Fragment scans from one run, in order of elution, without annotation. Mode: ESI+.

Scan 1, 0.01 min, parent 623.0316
abundant (40-100%) | 540.0038	623.0323
less abundant (10-40%) | 393.9627	413.9701	415.9658	455.9818	475.9893	477.9850	541.0065	558.0153
low abundance (0-10%) | 289.9297	331.9427	351.9492	457.9785

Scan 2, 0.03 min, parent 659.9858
abundant (40-100%) | 341.1960	342.2039	343.2130	355.1770
less abundant (10-40%) | 325.2034	327.2203	339.1815	344.2250	345.2268	356.1796	357.1937
low abundance (0-10%) | 328.2254	337.1684	357.1610

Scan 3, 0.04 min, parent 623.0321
abundant (40-100%) | 540.0044	623.0320
less abundant (10-40%) | 393.9627	413.9698	415.9649	455.9824	475.9891	477.9848	558.0153
low abundance (0-10%) | 289.9287	331.9421	351.9500	353.9448	541.0076

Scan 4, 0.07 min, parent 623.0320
abundant (40-100%) | 540.0035	623.0317
less abundant (10-40%) | 393.9630	413.9696	415.9664	455.9822	475.9885	477.9846	558.0143
low abundance (0-10%) | 289.9295	331.9422	351.9487	457.9787	541.0073

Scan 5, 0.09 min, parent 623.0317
abundant (40-100%) | 540.0034	623.0317
less abundant (10-40%) | 331.9420	393.9630	413.9691	415.9646	455.9820	475.9901	477.9846	558.0146
low abundance (0-10%) | 269.9213	351.9485	457.9805	541.0069

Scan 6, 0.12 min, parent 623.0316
abundant (40-100%) | 540.0035	623.0320
less abundant (10-40%) | 331.9422	393.9624	413.9688	415.9647	455.9823	475.9885	477.9852	558.0144
low abundance (0-10%) | 289.9299	351.9504	457.9781	541.0055

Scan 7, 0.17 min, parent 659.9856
abundant (40-100%) | 341.1955	342.2018	343.2104
less abundant (10-40%) | 325.2049	326.2136	327.2142	339.1818	344.2173	345.2275	355.1787	357.1996	359.2122
low abundance (0-10%) | 340.1908	622.0337

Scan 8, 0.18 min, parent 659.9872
abundant (40-100%) | 341.1976	343.2117
less abundant (10-40%) | 325.2014	327.2212	339.1837	342.2007	343.1784	344.2204	355.1773	356.1812	357.1915	358.1931
low abundance (0-10%) | 345.2281	602.0201

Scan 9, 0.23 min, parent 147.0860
abundant (40-100%) | 84.0451
less abundant (10-40%) | 85.0492	121.9887	123.9862
low abundance (0-10%) | 64.9399	84.0068	90.9543	96.9719	98.9722	105.9742	114.0101	141.9957

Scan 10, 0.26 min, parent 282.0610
abundant (40-100%) | 210.0343	238.0687
less abundant (10-40%) | 182.0371	210.0705	239.0707	282.0609
low abundance (0-10%) | 164.8955	183.0418	211.0383	211.0744

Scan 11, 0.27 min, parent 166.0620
abundant (40-100%) | 84.9240	103.0213	120.0503
less abundant (10-40%) | 79.0170	121.0541
low abundance (0-10%) | 91.0206	92.0244	93.0332	104.0255	140.9931

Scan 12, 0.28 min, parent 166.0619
abundant (40-100%) | 103.0217	120.0503
less abundant (10-40%) | 84.9239	91.0194	93.0352	121.0546
low abundance (0-10%) | 77.0019	79.0169	104.0243	119.0412	150.9974

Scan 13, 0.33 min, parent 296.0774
abundant (40-100%) | 236.0503	296.0782
less abundant (10-40%) | 168.0565	268.0446
low abundance (0-10%) | 113.0279	145.0732	148.0839	157.0754	169.0579	173.0682	176.8904	179.0659	194.9174	200.0487

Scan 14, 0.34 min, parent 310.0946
abundant (40-100%) | 238.0682	282.0619	310.0947
less abundant (10-40%) | 210.0352	210.0709	239.0719
low abundance (0-10%) | 182.0370	211.0392	211.0743	283.0649

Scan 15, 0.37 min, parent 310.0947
abundant (40-100%) | 238.0683	282.0620	310.0947
less abundant (10-40%) | 210.0343	210.0712	239.0722
low abundance (0-10%) | 124.0545	182.0364	211.0382	211.0750	283.0667

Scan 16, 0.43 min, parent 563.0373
abundant (40-100%) | 292.9998
less abundant (10-40%) | 155.9863	279.0758	294.0020	344.9900	363.0007
low abundance (0-10%) | 204.0236	280.0821	294.9964	308.9678	311.0116	326.9813

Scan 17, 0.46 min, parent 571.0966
abundant (40-100%) | 301.0598
less abundant (10-40%) | 293.0016	302.0630
low abundance (0-10%) | 204.0222	226.0059	271.0129	279.0758	280.0786	293.1622	323.0399	353.0480	362.9991	371.0627	372.0664

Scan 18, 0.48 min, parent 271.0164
abundant (40-100%) | 92.0149	108.0123	155.9859
low abundance (0-10%) | 64.9994	84.9245	93.0188	109.0164	110.0283	115.9970	157.9818	177.9487	271.0133

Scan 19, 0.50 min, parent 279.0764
abundant (40-100%) | 108.0126	124.0573	155.9856	204.0231
less abundant (10-40%) | 92.0148	122.0412	186.0108	213.0938	279.0757
low abundance (0-10%) | 95.0268	109.0167	123.0477	125.0607	205.0256

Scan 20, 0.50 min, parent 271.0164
abundant (40-100%) | 92.0151	108.0124	155.9853
less abundant (10-40%) | 115.9961
low abundance (0-10%) | 65.0000	93.0217	109.0140	110.0265	133.0732	144.9017	156.9878	174.8747	177.9523

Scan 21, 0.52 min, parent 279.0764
abundant (40-100%) | 108.0125	124.0570	155.9856	204.0227
less abundant (10-40%) | 92.0151	122.0401	186.0105	213.0933	279.0768
low abundance (0-10%) | 95.0265	110.0284	123.0492	125.0585	205.0251

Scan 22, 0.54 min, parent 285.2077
abundant (40-100%) | 92.0150	108.0126	155.9856
less abundant (10-40%) | 129.9874
low abundance (0-10%) | 109.0150	110.0285	156.9893

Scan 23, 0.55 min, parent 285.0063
abundant (40-100%) | 92.0151	108.0124	155.9856
less abundant (10-40%) | 129.9879
low abundance (0-10%) | 64.9999	109.0161	110.0288	131.9852	156.9886

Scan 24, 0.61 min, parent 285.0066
abundant (40-100%) | 92.0151	108.0124	155.9858
low abundance (0-10%) | 65.0004	109.0159	110.0285	129.9877	156.9886

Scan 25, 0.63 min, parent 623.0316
abundant (40-100%) | 540.0031	623.0319
less abundant (10-40%) | 393.9621	413.9688	415.9652	455.9824	475.9886	477.9842	558.0154
low abundance (0-10%) | 289.9288	331.9424	351.9507	457.9803	541.0057

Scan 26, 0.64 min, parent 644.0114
abundant (40-100%) | 325.2016	327.2164	644.0092
less abundant (10-40%) | 326.2068	328.2215	339.1837	341.1991	602.0184	622.0366
low abundance (0-10%) | 325.1554	340.1866	342.2032	343.2129	562.0028

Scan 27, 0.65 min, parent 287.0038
abundant (40-100%) | 92.0151	108.0124	155.9861
less abundant (10-40%) | 119.0566	129.9882	159.0911
low abundance (0-10%) | 105.0384	109.0186	110.0276	121.0711	133.0727	145.0734	157.0746	211.1275

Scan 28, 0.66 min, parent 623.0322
abundant (40-100%) | 540.0040	623.0314
less abundant (10-40%) | 331.9421	393.9628	413.9702	415.9655	455.9824	475.9883	477.9844	558.0138
low abundance (0-10%) | 289.9290	351.9483	457.9772	541.0054

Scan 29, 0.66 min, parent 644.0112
abundant (40-100%) | 325.2014	327.2178	644.0099
less abundant (10-40%) | 326.2072	328.2215	339.1816	341.1978	342.2000	343.2129	602.0202
low abundance (0-10%) | 340.1857	344.2216	622.0255	637.9709

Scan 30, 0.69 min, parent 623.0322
abundant (40-100%) | 540.0033	623.0309
less abundant (10-40%) | 331.9419	393.9621	413.9706	415.9655	455.9821	475.9893	477.9845	541.0057	558.0152
low abundance (0-10%) | 289.9294	351.9493	457.9782

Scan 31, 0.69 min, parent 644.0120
abundant (40-100%) | 325.2030	327.2170	644.0137
less abundant (10-40%) | 326.2069	339.1790	341.1959	343.2115	602.0214	622.0266
low abundance (0-10%) | 328.2173	337.1700	340.1897	344.2170	455.9801

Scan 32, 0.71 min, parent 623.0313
abundant (40-100%) | 540.0035	623.0312
less abundant (10-40%) | 393.9623	413.9685	415.9655	455.9823	475.9890	477.9843	558.0140
low abundance (0-10%) | 289.9285	331.9416	351.9500	457.9787	541.0049

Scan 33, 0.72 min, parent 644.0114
abundant (40-100%) | 325.2021	327.2173	341.1975	644.0123
less abundant (10-40%) | 326.2087	328.2219	339.1818	343.2147	602.0173
low abundance (0-10%) | 325.1527	329.2344	340.1894	342.2047	622.0272

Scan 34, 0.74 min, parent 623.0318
abundant (40-100%) | 540.0039	623.0316
less abundant (10-40%) | 331.9416	393.9630	413.9698	415.9662	455.9823	475.9897	477.9839	558.0149
low abundance (0-10%) | 289.9285	351.9502	457.9802	541.0055

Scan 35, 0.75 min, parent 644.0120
abundant (40-100%) | 325.2015	327.2178	341.1984	644.0123
less abundant (10-40%) | 326.2029	328.2225	339.1821	343.2107	602.0175
low abundance (0-10%) | 340.1831	342.2040	603.0193	622.0347	637.9889

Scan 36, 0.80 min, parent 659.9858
abundant (40-100%) | 341.1986	343.2140
less abundant (10-40%) | 325.2021	327.2221	339.1789	342.2024	355.1778	357.1952	359.2079	602.0227
low abundance (0-10%) | 343.1807	344.2156	356.1826	358.1977

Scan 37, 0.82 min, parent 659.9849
abundant (40-100%) | 341.1994	343.2130
less abundant (10-40%) | 325.2050	327.2161	339.1818	340.1866	342.2020	343.1822	345.2299	355.1780	357.1957	622.0283
low abundance (0-10%) | 344.2133	358.1967

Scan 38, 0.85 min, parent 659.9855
abundant (40-100%) | 341.1992	343.2131
less abundant (10-40%) | 325.2012	339.1831	340.1877	342.2024	344.2179	355.1776	356.1823	357.1921	622.0288
low abundance (0-10%) | 327.2238	343.1841	361.2250

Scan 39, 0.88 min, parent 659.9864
abundant (40-100%) | 341.1992	343.2140
less abundant (10-40%) | 325.1994	339.1793	342.2009	343.1773	344.2169	345.2272	355.1772	357.1948	359.2112
low abundance (0-10%) | 327.2179	353.1638	356.1808

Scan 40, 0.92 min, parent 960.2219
abundant (40-100%) | 339.1810	341.1971	644.0123
less abundant (10-40%) | 325.2020	340.1874	342.2009	343.2133	357.1922	645.0148
low abundance (0-10%) | 327.2052	337.1617	344.2143	622.0233	647.0210

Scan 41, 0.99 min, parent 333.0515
abundant (40-100%) | 333.0508
less abundant (10-40%) | 107.0546	133.0744	143.0572	145.0755	157.0759	177.0671
low abundance (0-10%) | 151.0840	161.0293	173.1074	177.0211	177.1041	227.1293	269.1773

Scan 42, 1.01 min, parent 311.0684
abundant (40-100%) | 156.0511
less abundant (10-40%) | 92.0152	108.0124	154.0350	155.9856	245.0855	311.0680
low abundance (0-10%) | 127.0207	141.0254	155.0422	157.0539	173.0343	218.0028	230.0612

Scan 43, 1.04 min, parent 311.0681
abundant (40-100%) | 156.0512
less abundant (10-40%) | 92.0151	108.0126	154.0350	155.9857	311.0670
low abundance (0-10%) | 127.0205	141.0249	155.0434	157.0540	173.0346	218.0028	230.0615	245.0859

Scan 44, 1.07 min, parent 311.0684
abundant (40-100%) | 156.0512
less abundant (10-40%) | 92.0159	108.0127	155.9854	173.0338	311.0689
low abundance (0-10%) | 127.0212	141.0235	154.0365	155.0427	157.0562	218.0026	230.0619	245.0873

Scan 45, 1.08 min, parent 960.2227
abundant (40-100%) | 339.1813	341.1979	644.0106
less abundant (10-40%) | 340.1833	342.2017	343.2093	645.0125
low abundance (0-10%) | 325.1986	337.1629	343.1756	357.1925	622.0280	643.9477	646.0090

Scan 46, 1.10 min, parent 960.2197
abundant (40-100%) | 339.1815	341.1997	644.0111
less abundant (10-40%) | 340.1848	342.2036	357.1935	645.0137
low abundance (0-10%) | 337.1703	343.2093	358.1940

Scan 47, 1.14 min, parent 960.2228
abundant (40-100%) | 339.1830	341.1978	644.0121
less abundant (10-40%) | 340.1850	343.2141	645.0206
low abundance (0-10%) | 325.1978	326.2026	337.1639	340.0686	342.2027

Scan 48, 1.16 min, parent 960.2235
abundant (40-100%) | 339.1832	341.1969	644.0114
less abundant (10-40%) | 337.1644	340.1852	342.2021	343.2096	645.0164
low abundance (0-10%) | 325.2047	340.0729	357.1956	358.1958	622.0368	646.0223

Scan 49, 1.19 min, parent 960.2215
abundant (40-100%) | 339.1842	341.1972	644.0113
less abundant (10-40%) | 325.1995	340.1843	342.2020	343.2130	357.1901	645.0087
low abundance (0-10%) | 226.9316	337.1685	338.1709	344.2178	622.0229

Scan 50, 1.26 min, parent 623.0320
abundant (40-100%) | 540.0040	623.0319
less abundant (10-40%) | 331.9431	393.9624	413.9703	415.9652	455.9821	475.9902	477.9857	541.0070	558.0144
low abundance (0-10%) | 289.9293	351.9494	457.9765

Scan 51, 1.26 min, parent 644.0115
abundant (40-100%) | 325.2021	327.2165	644.0101
less abundant (10-40%) | 326.2057	339.1779	341.1964	342.2013	343.2149	602.0198
low abundance (0-10%) | 328.2215	329.2174	357.1909	603.0336	622.0284

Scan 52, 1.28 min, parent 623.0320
abundant (40-100%) | 540.0035	623.0314
less abundant (10-40%) | 331.9420	393.9619	413.9704	415.9656	455.9819	475.9893	477.9848	541.0079	558.0147
low abundance (0-10%) | 289.9283	351.9500	457.9790

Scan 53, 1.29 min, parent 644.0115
abundant (40-100%) | 325.2009	327.2173	341.1983	644.0118
less abundant (10-40%) | 326.2097	329.2297	339.1794	342.2052	343.2134	602.0209
low abundance (0-10%) | 328.2298	340.1954	345.2292	582.0184

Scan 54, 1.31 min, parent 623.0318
abundant (40-100%) | 540.0036	623.0317
less abundant (10-40%) | 393.9625	413.9700	415.9650	455.9820	475.9890	477.9852	558.0139
low abundance (0-10%) | 289.9298	331.9417	351.9507	457.9783	541.0056

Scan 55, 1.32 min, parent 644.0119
abundant (40-100%) | 325.2010	327.2171
less abundant (10-40%) | 326.2047	328.2222	339.1815	341.1983	343.2131	602.0154	644.0145
low abundance (0-10%) | 329.1878	342.2076	344.2188	489.3957	604.0302

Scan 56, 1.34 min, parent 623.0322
abundant (40-100%) | 540.0040	623.0316
less abundant (10-40%) | 393.9627	413.9684	415.9658	455.9817	475.9894	477.9846	558.0149
low abundance (0-10%) | 289.9305	331.9426	351.9486	457.9792	541.0068

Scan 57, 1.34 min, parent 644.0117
abundant (40-100%) | 325.2020	327.2176	644.0131
less abundant (10-40%) | 326.2033	328.2220	339.1808	341.1980	343.2060	602.0203
low abundance (0-10%) | 327.1797	337.1591	340.1836	582.0208	622.0338

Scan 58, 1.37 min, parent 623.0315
abundant (40-100%) | 540.0032	623.0314
less abundant (10-40%) | 393.9629	413.9694	455.9812	475.9883	477.9843	541.0055	558.0142
low abundance (0-10%) | 331.9421	351.9492	353.9467	415.9653	457.9775

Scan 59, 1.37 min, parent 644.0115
abundant (40-100%) | 325.2004	327.2193	341.1983
less abundant (10-40%) | 326.2006	327.1823	328.2220	339.1801	343.2122	602.0233	644.0048
low abundance (0-10%) | 340.1818	342.2062	517.9961	582.0120

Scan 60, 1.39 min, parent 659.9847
abundant (40-100%) | 341.1981	343.2149
less abundant (10-40%) | 325.2054	327.2147	339.1803	342.2022	343.1792	345.2305	353.1968	355.1800	356.1784	357.1928	622.0264
low abundance (0-10%) | 358.2038

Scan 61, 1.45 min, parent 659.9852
abundant (40-100%) | 341.1964	343.2127	355.1779
less abundant (10-40%) | 325.1996	327.2166	339.1819	340.1855	342.2014	345.2252	357.1963	359.2072	602.0141
low abundance (0-10%) | 344.2211	356.1802

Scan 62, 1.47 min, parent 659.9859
abundant (40-100%) | 339.1815	341.1995	343.2130
less abundant (10-40%) | 325.2003	327.2192	340.1868	342.1981	355.1773	357.1939
low abundance (0-10%) | 337.1606	356.1794	359.2072	361.2325	622.0249

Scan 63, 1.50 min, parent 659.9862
abundant (40-100%) | 341.1966
less abundant (10-40%) | 325.2046	339.1817	342.2026	343.2136	345.2213	355.1800	356.1808	357.1915
low abundance (0-10%) | 327.2133	344.2204	357.1615	358.1941	622.0209

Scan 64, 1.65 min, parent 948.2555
abundant (40-100%) | 325.2017	327.2182	644.0118
less abundant (10-40%) | 326.2019	328.2203	645.0198
low abundance (0-10%) | 323.1825	324.1885	329.2287	330.2263	339.1784	341.1964	622.0298	643.9360

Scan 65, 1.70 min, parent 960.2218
abundant (40-100%) | 339.1824	341.1995	644.0117
less abundant (10-40%) | 340.1855	343.2111
low abundance (0-10%) | 325.2019	337.1628	342.2008	343.1739	344.2174	357.1974	622.0265	645.0128

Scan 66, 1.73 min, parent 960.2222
abundant (40-100%) | 339.1821	341.1959	644.0122
less abundant (10-40%) | 340.1835	342.1989	645.0122
low abundance (0-10%) | 325.1968	326.2008	337.1664	342.1670	343.2115	357.1930	812.9197

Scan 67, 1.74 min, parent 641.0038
abundant (40-100%) | 325.2021
less abundant (10-40%) | 326.2053	327.2178	339.1822	341.1996	602.0202
low abundance (0-10%) | 323.1876	328.2162	337.1679	340.1900	622.0303

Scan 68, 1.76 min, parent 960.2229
abundant (40-100%) | 339.1822	341.1975	644.0095
less abundant (10-40%) | 340.1841	343.2115	645.0134
low abundance (0-10%) | 325.1976	327.2211	337.1621	342.1963	357.1929

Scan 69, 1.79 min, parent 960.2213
abundant (40-100%) | 339.1817	341.1970	644.0113
less abundant (10-40%) | 340.1865	342.2018	343.2130	357.1981	645.0236
low abundance (0-10%) | 325.2027	327.2151	337.1727	341.1493	344.2179	622.0334

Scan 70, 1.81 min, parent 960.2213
abundant (40-100%) | 339.1823	341.1976	644.0106
less abundant (10-40%) | 340.1859	342.2001	343.2084	645.0097
low abundance (0-10%) | 325.2013	337.1691	344.2155	357.1964	622.0202	802.0277

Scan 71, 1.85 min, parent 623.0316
abundant (40-100%) | 540.0037	623.0316
less abundant (10-40%) | 393.9624	413.9696	415.9655	455.9807	475.9894	477.9851	541.0056	558.0159
low abundance (0-10%) | 289.9279	331.9432	351.9494	457.9778

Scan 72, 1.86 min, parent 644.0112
abundant (40-100%) | 325.2024	327.2188
less abundant (10-40%) | 326.2025	328.2220	339.1808	341.1976	342.1975	343.2107	602.0188	644.0108
low abundance (0-10%) | 340.1895	345.2254	357.1956	622.0278

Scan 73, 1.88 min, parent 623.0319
abundant (40-100%) | 540.0040	623.0320
less abundant (10-40%) | 331.9427	393.9628	413.9700	415.9641	455.9823	475.9896	477.9850	558.0149
low abundance (0-10%) | 289.9297	351.9501	457.9786	541.0063

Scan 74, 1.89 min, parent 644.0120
abundant (40-100%) | 325.2021	327.2190	341.1980	644.0098
less abundant (10-40%) | 326.2081	328.2230	339.1833	340.1845	343.2137	582.0134	602.0215
low abundance (0-10%) | 329.1957	518.0074	622.0403

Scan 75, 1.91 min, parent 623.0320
abundant (40-100%) | 540.0037	623.0319
less abundant (10-40%) | 393.9628	413.9698	415.9654	455.9822	475.9891	477.9846	558.0147
low abundance (0-10%) | 289.9288	331.9426	351.9497	457.9770	541.0054

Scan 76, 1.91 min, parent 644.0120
abundant (40-100%) | 325.2025	327.2169	644.0077
less abundant (10-40%) | 326.2043	328.2208	339.1839	341.1966	343.2129	602.0238
low abundance (0-10%) | 267.1147	340.1795	344.2107	603.0343	622.0236

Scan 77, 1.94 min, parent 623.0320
abundant (40-100%) | 540.0035	623.0312
less abundant (10-40%) | 393.9630	455.9813	475.9879	477.9850	558.0152
low abundance (0-10%) | 331.9433	351.9489	395.9579	413.9703	415.9668	457.9749	541.0066

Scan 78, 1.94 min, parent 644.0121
abundant (40-100%) | 325.2032	327.2186	644.0130
less abundant (10-40%) | 326.2068	328.2176	339.1806	341.1997	342.2049	343.2141	602.0231
low abundance (0-10%) | 287.1118	329.2440	340.1841	622.0314

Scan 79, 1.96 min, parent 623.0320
abundant (40-100%) | 540.0039	623.0317
less abundant (10-40%) | 331.9414	393.9627	413.9704	455.9823	475.9898	477.9842	541.0056	558.0146
low abundance (0-10%) | 289.9289	351.9493	415.9652	457.9772

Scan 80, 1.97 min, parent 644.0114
abundant (40-100%) | 325.2018	327.2188	644.0124
less abundant (10-40%) | 326.2068	328.2209	339.1884	341.1966	343.2104	602.0266
low abundance (0-10%) | 266.9139	329.2268	340.1857	342.2034	622.0242

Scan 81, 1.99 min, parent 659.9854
abundant (40-100%) | 341.1969	343.2132
less abundant (10-40%) | 325.2008	339.1816	340.1827	342.2007	344.2180	345.2274	355.1811	357.1975	602.0288
low abundance (0-10%) | 327.2177	356.1836	622.0330

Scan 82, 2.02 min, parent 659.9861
abundant (40-100%) | 341.1950	343.2160
less abundant (10-40%) | 325.2047	327.2221	339.1788	340.1871	342.2019	343.1779	344.2143	355.1793	356.1773	357.1917	361.2218	602.0317

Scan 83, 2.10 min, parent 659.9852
abundant (40-100%) | 341.1987	343.2132
less abundant (10-40%) | 325.2021	339.1838	340.1892	342.2032	345.2312	355.1768	357.1928
low abundance (0-10%) | 327.2126	344.2141	353.1586	477.9905	622.0286

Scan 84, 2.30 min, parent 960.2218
abundant (40-100%) | 339.1820	341.1989	644.0122
less abundant (10-40%) | 340.1857	342.2016	343.2138	645.0170
low abundance (0-10%) | 325.2004	337.1651	339.1322	345.2307	357.1963

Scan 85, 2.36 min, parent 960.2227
abundant (40-100%) | 339.1813	341.1979	644.0092
less abundant (10-40%) | 340.1841	342.1992	343.2154	645.0136
low abundance (0-10%) | 325.2028	337.1672	344.2227	357.1941	358.2010	646.0190	763.6361

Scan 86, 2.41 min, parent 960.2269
abundant (40-100%) | 339.1818	341.1996	644.0108
less abundant (10-40%) | 340.1836	342.2003	343.2131	645.0111
low abundance (0-10%) | 325.2065	337.1654	345.2180	357.1877	622.0295

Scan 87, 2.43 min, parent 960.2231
abundant (40-100%) | 339.1814	341.1980	644.0118
less abundant (10-40%) | 325.1980	337.1697	340.1860	342.2039	343.2111	645.0131
low abundance (0-10%) | 226.9342	355.1753	357.1930	510.9928	622.0253

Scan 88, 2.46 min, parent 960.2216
abundant (40-100%) | 339.1825	341.1984	644.0109
less abundant (10-40%) | 340.1866	342.2060	343.2130	357.1948	645.0209
low abundance (0-10%) | 325.2049	337.1664	345.2248	380.2146

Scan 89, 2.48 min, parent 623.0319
abundant (40-100%) | 540.0040	623.0320
less abundant (10-40%) | 393.9620	413.9704	415.9650	455.9809	475.9891	477.9847	541.0052	558.0146
low abundance (0-10%) | 289.9292	331.9426	351.9497	457.9777

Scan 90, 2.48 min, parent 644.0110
abundant (40-100%) | 325.2017	327.2160	341.1992	644.0104
less abundant (10-40%) | 326.2071	327.1842	328.2182	339.1825	340.1742	343.2139	602.0240
low abundance (0-10%) | 337.1705	342.2039	345.2310

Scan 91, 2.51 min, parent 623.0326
abundant (40-100%) | 540.0036	623.0314
less abundant (10-40%) | 393.9630	413.9712	415.9650	455.9821	475.9890	477.9852	558.0149
low abundance (0-10%) | 289.9288	331.9432	351.9487	457.9791	541.0057

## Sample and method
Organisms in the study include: Sarcophyton glaucum, Sarcophyton trocheliophorum
Instrument: maXis
Study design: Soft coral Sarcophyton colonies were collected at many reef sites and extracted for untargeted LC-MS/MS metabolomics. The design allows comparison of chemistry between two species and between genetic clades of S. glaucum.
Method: C18 reverse phase, ESI positive, maXis
Dataset: Sarcophyton coral samples from Palau
